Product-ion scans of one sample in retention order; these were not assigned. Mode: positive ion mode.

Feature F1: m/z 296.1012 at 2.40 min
ProductMz = 150.1354 199.2000 218.0407 236.1768 243.2383 250.1840 264.1017 278.1266 279.1571 296.1017
height = 695 121 112 124 128 84 140 752 999 214

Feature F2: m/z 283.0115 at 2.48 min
ProductMz = 89.0607 133.0752 151.1422 177.1263 221.1958 223.1841 225.2086 239.2366 251.1829 265.1744
height = 561 964 68 999 114 85 46 207 61 250

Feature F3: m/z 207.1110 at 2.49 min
ProductMz = 101.0083 109.1395 111.1168 116.0635 121.0005 133.0922 149.1594 163.1615 164.1337 189.1952
height = 180 333 133 480 999 420 334 262 344 977

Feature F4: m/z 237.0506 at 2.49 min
ProductMz = 104.0567 118.9991 135.0623 159.1336 163.1989 173.0483 177.0532 205.0099 219.1252 237.0497
height = 89 240 45 51 117 111 46 999 260 740

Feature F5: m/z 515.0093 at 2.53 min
ProductMz = 104.9924 186.9959 268.9993
height = 320 999 462

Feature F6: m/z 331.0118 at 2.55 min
ProductMz = 104.9923 128.9544 145.1048 167.0090 186.0585 249.1067 267.1320 271.0930 298.9847 331.0119
height = 32 16 92 13 141 14 14 16 26 999

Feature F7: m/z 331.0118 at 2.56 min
ProductMz = 235.1891 249.0323 253.1985 271.1669 273.1068 298.9726 313.3297
height = 41 277 73 128 46 999 181

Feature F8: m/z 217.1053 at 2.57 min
ProductMz = 126.9579 135.0845 143.0813 155.1081 161.2027 172.1837 173.1424 185.2403 189.1821 199.1947
height = 188 109 91 339 113 109 543 127 221 999

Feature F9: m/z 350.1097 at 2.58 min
ProductMz = 136.0451 171.1614 210.1257 218.1901 237.0338 268.9443 303.2675 304.3752 331.3454 332.3110
height = 152 76 292 91 999 270 54 58 129 166

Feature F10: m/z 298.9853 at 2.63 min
ProductMz = 134.9953 183.1688 211.1430 217.0619 225.0052 235.0391 239.0582 255.0602 267.0583 281.1150
height = 152 71 138 999 214 80 147 111 155 590

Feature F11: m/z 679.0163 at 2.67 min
ProductMz = 104.9923 186.9959 268.9993
height = 117 482 999

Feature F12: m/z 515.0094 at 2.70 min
ProductMz = 104.9925 186.9960 268.9994
height = 336 999 464

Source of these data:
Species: Homo sapiens
Acquired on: LTQ Velos ETD
Preparation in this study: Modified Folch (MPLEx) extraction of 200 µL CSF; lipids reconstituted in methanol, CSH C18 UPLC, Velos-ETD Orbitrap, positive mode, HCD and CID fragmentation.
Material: cerebrospinal fluid
Clinical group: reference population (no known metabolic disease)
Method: lipidomics LC-MS/MS positive mode
Study: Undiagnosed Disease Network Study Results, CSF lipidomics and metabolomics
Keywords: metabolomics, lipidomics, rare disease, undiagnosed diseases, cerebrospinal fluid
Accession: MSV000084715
